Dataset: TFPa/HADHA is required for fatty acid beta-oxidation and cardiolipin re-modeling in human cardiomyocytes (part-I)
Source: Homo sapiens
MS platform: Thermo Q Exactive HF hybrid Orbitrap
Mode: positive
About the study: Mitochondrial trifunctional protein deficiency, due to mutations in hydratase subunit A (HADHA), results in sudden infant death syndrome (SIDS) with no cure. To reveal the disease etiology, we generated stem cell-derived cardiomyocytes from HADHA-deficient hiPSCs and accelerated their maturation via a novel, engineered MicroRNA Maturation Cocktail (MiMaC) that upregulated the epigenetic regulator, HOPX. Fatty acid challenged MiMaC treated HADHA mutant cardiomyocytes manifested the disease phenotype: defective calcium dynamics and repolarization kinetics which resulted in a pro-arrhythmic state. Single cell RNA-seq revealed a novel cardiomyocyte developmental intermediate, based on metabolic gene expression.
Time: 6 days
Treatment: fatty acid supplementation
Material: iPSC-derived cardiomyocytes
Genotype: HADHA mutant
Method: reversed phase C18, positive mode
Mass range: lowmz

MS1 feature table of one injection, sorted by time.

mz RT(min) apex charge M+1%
302.1443 5.67 2.7e5 - -
350.2541 5.67 2.1e5 - -
413.2663 5.68 3.5e5 - -
228.1050 5.68 3.0e5 - -
811.6668 5.68 1.9e5 - -
742.5723 5.69 1.7e6 1 45
864.5715 5.69 6.8e5 1 58
824.6450 5.69 3.4e5 - -
584.5997 5.69 2.5e5 - -
447.3468 5.70 2.0e5 - -
214.0740 5.71 3.6e5 - -
581.5728 5.71 2.7e5 - -
559.5173 5.71 8.6e5 1 49
180.1441 5.71 7.9e5 - -
515.4129 5.71 6.1e5 - -
180.1492 5.71 4.8e5 - -
134.3811 5.71 4.2e5 - -
180.3950 5.71 3.5e5 - -
198.6480 5.71 2.5e5 - -
180.3997 5.71 2.3e5 - -
203.1503 5.72 1.3e6 2 12
203.1565 5.72 7.7e5 2 19
782.6061 5.72 6.3e5 1 49
203.4012 5.72 6.1e5 - -
610.6239 5.72 5.1e5 1 24
188.1362 5.72 4.3e5 - -
203.4071 5.72 4.0e5 - -
560.4705 5.72 3.3e5 1 37
188.1413 5.72 2.9e5 - -
134.3842 5.72 2.5e5 - -
192.6483 5.72 2.4e5 - -
188.3874 5.72 1.6e5 - -
134.6322 5.72 1.6e5 - -
888.6469 5.73 5.8e5 1 61
304.2091 5.73 4.9e5 - -
772.5751 5.73 2.4e5 - -
181.6329 5.73 1.6e5 - -
214.1012 5.73 7.1e5 - -
808.6229 5.73 3.0e5 - -
135.0837 5.74 5.3e5 - -
748.5297 5.75 7.2e5 1 65
124.9999 5.75 3.3e5 - -
186.6480 5.75 1.3e6 - -
800.6158 5.75 1.3e6 1 50
186.6533 5.75 7.8e5 - -
186.8988 5.75 5.9e5 - -
186.9041 5.75 3.8e5 - -
756.5541 5.76 3.3e5 - -
781.5836 5.78 1.9e5 - -
792.5887 5.78 6.7e5 1 56
841.6406 5.78 5.0e5 - -
800.5569 5.78 4.9e5 1 52
796.5282 5.78 3.7e5 - -
230.1401 5.78 3.4e5 - -
214.0707 5.78 2.7e5 - -
158.1538 5.78 2.0e5 - -
214.1015 5.79 6.6e5 - -
381.2829 5.79 3.3e5 - -
214.0800 5.80 1.0e6 - -
352.2483 5.80 4.5e5 - -
784.6208 5.80 3.6e5 1 67
170.0964 5.80 2.5e5 - -
447.3470 5.80 2.3e5 - -
338.2326 5.80 2.2e5 - -
797.5309 5.81 1.7e5 - -
860.6138 5.82 1.2e6 1 63
436.3418 5.82 1.1e6 - -
847.6899 5.82 7.3e5 1 62
698.5099 5.82 5.4e5 1 48
135.0838 5.82 5.3e5 - -
732.5907 5.82 4.5e5 1 42
590.4910 5.82 3.4e5 1 26
258.0976 5.82 2.8e5 - -
153.1386 5.82 1.8e5 - -
821.6725 5.82 1.7e5 - -
1126.0445 5.83 1.7e6 1 83
818.6030 5.83 1.6e6 1 48
639.6395 5.83 1.2e6 1 45
823.6403 5.83 1.0e6 1 29
707.4910 5.83 8.4e5 - -
413.2662 5.83 5.4e5 1 40
596.5720 5.83 5.1e5 - -
666.4634 5.83 3.6e5 - -
767.5813 5.83 3.4e5 - -
756.5816 5.83 3.2e5 - -
152.0473 5.83 2.8e5 - -
188.0547 5.83 2.3e5 - -
597.5939 5.83 2.2e5 - -
701.4093 5.83 2.0e5 - -
199.1520 5.83 2.0e5 - -
138.1312 5.83 1.8e5 - -
759.5730 5.83 1.6e5 - -
685.4356 5.83 1.5e6 1 49
653.6552 5.83 4.7e5 1 56
301.1409 5.84 1.6e6 1 22
187.6363 5.84 1.9e5 - -
170.1172 5.84 1.6e5 - -
464.3732 5.84 1.6e5 - -
736.5431 5.85 1.1e6 1 44
540.5349 5.85 5.6e5 1 46
722.5286 5.85 3.5e5 - -
187.0575 5.85 2.6e5 - -
165.8605 5.85 2.1e5 - -
210.0583 5.85 1.8e5 - -
214.1018 5.86 8.2e5 - -
746.5064 5.86 4.3e5 1 45
437.3455 5.86 3.7e5 - -
187.0616 5.86 3.5e5 - -
198.1767 5.86 2.9e5 - -
195.1226 5.86 2.2e5 - -
236.1675 5.86 5.6e5 - -
731.6067 5.86 2.1e5 - -
214.0706 5.86 1.9e5 - -
265.1436 5.86 1.9e5 - -
810.6371 5.86 1.7e5 - -
792.5518 5.87 4.6e5 1 47
492.4047 5.87 4.2e5 1 40
608.5250 5.87 1.7e5 - -
794.5682 5.88 1.3e6 1 46
175.6324 5.88 5.6e5 - -
175.6373 5.88 3.4e5 - -
175.8835 5.88 2.3e5 - -
789.6494 5.88 2.0e5 - -
735.6073 5.88 1.6e5 - -
561.5243 5.88 3.0e5 - -
214.0328 5.88 2.2e5 - -
758.6054 5.89 1.4e6 - -
740.5581 5.90 9.3e5 1 52
732.5532 5.90 5.5e5 1 70
203.4012 5.90 5.2e5 - -
782.6222 5.90 5.1e5 - -
734.6057 5.90 3.7e5 - -
190.1566 5.90 3.4e5 - -
166.0975 5.90 3.0e5 - -
209.6545 5.90 1.7e5 - -
188.1362 5.90 1.3e6 - -
203.1503 5.90 1.0e6 - -
188.1416 5.90 8.6e5 - -
203.1565 5.90 6.3e5 - -
678.5424 5.90 6.1e5 1 40
835.6030 5.90 5.5e5 - -
189.9112 5.90 5.3e5 - -
611.5395 5.90 3.6e5 1 32
203.4070 5.90 3.2e5 - -
484.2825 5.90 2.8e5 - -
158.0228 5.90 1.6e5 - -
189.9057 5.91 7.7e5 - -
188.3871 5.91 6.1e5 - -
188.3924 5.91 4.3e5 - -
826.6315 5.91 3.6e5 - -
190.1616 5.91 2.1e5 - -
196.4101 5.91 1.7e5 - -
864.6473 5.92 9.3e5 1 69
781.6206 5.92 8.7e5 - -
479.3924 5.92 4.9e5 - -
194.6404 5.92 1.8e5 - -
212.0740 5.93 2.5e5 - -
706.5648 5.94 2.8e5 - -
190.6466 5.95 1.6e6 - -
190.6521 5.95 9.4e5 - -
800.5559 5.95 8.0e5 1 44
190.8973 5.95 7.1e5 - -
638.6552 5.95 5.9e5 - -
190.9028 5.95 4.8e5 - -
393.2901 5.95 2.7e5 - -
182.1366 5.95 2.4e5 - -
182.1409 5.95 1.6e5 - -
214.1052 5.95 4.3e5 - -
652.6715 5.95 2.3e5 - -
259.1474 5.96 2.2e5 - -
804.5894 5.97 2.4e5 - -
774.0927 5.97 2.2e5 - -
840.5710 5.97 2.0e5 - -
639.6586 5.97 2.0e5 - -
806.6384 5.97 1.7e5 - -
818.5926 5.97 1.9e6 - -
750.5408 5.97 8.9e5 1 49
852.5710 5.97 1.9e5 - -
833.6502 5.98 1.3e6 1 54
798.0920 5.98 4.1e5 - -
807.6353 5.98 3.7e5 1 58
413.2661 5.98 3.0e5 - -
142.0040 5.98 2.5e5 - -
787.1009 5.99 4.0e5 - -
202.9139 6.00 1.8e5 - -
819.5948 6.01 9.1e5 1 16
844.6067 6.01 6.7e5 - -
878.5842 6.01 4.5e5 - -
938.2860 6.01 2.8e5 - -
832.6536 6.01 2.7e5 - -
789.5506 6.02 1.1e6 - -
132.1382 6.02 6.2e5 - -
799.6027 6.03 1.4e6 2 127
214.1015 6.03 8.8e5 - -
826.5701 6.03 5.1e5 - -
788.1935 6.03 1.6e5 - -
811.0997 6.03 1.5e6 1 20
782.5657 6.03 5.4e5 - -
794.7415 6.03 4.9e5 - -
845.6104 6.03 3.8e5 - -
